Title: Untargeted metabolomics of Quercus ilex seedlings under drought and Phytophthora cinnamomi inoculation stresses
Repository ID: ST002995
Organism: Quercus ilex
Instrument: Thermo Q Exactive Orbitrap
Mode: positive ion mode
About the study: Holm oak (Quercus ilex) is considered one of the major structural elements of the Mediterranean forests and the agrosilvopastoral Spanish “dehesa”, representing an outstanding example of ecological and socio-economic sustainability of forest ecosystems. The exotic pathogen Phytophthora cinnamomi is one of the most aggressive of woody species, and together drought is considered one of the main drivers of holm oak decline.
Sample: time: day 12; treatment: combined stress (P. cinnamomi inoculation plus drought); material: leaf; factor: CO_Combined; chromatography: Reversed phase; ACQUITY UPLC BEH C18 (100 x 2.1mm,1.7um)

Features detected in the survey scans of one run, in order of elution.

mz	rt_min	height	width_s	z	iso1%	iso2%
320.2553	9.59	4.5e6	3	1	20	-
497.3592	9.59	1.6e6	2	1	42	-
280.2629	9.59	1.1e6	3	1	19	-
222.1824	9.60	1.1e7	3	1	13	-
333.1730	9.60	1.5e6	3	1	16	-
339.1900	9.60	1.3e6	3	-	-	-
285.2419	9.62	1.6e6	3	1	21	-
293.2082	9.62	3.9e6	3	1	18	-
398.2140	9.67	2.7e6	5	-	-	-
274.1408	9.68	1.3e6	2	-	-	-
318.2397	9.68	5.7e6	5	1	20	-
647.3387	9.69	4.1e6	4	1	36	8
431.2546	9.69	1.9e6	3	1	27	-
296.2579	9.69	1.5e6	5	1	20	-
235.1662	9.69	1.8e6	2	-	-	-
324.2139	9.70	4.0e6	2	1	17	-
365.2654	9.71	1.7e6	2	1	18	-
172.1327	9.71	1.6e6	3	-	-	-
311.1257	9.71	1.5e6	2	-	-	-
320.2553	9.73	9.4e6	3	1	20	2
280.2629	9.73	2.5e6	3	1	20	-
310.2369	9.74	6.0e6	2	1	19	-
107.0489	9.74	2.1e6	2	-	-	-
331.1663	9.74	1.9e6	2	1	21	-
495.3434	9.74	1.3e6	3	1	36	-
290.2320	9.74	2.8e6	2	1	15	-
311.1612	9.74	2.4e6	2	1	18	-
231.1585	9.74	2.1e6	2	1	13	-
357.1575	9.74	1.4e6	2	-	-	-
268.0819	9.75	1.3e6	2	-	-	-
269.2081	9.77	1.0e7	2	1	15	-
317.2080	9.77	1.8e6	3	1	17	-
224.0557	9.77	3.2e6	3	1	11	9
318.2397	9.79	2.1e6	2	-	-	-
199.1689	9.80	3.0e6	2	1	15	-
304.2476	9.80	1.8e6	2	-	-	-
111.1165	9.80	1.7e6	2	-	-	-
371.2394	9.80	1.4e6	2	-	-	-
293.2081	9.80	1.4e6	3	1	14	-
349.2705	9.80	1.7e6	2	1	21	-
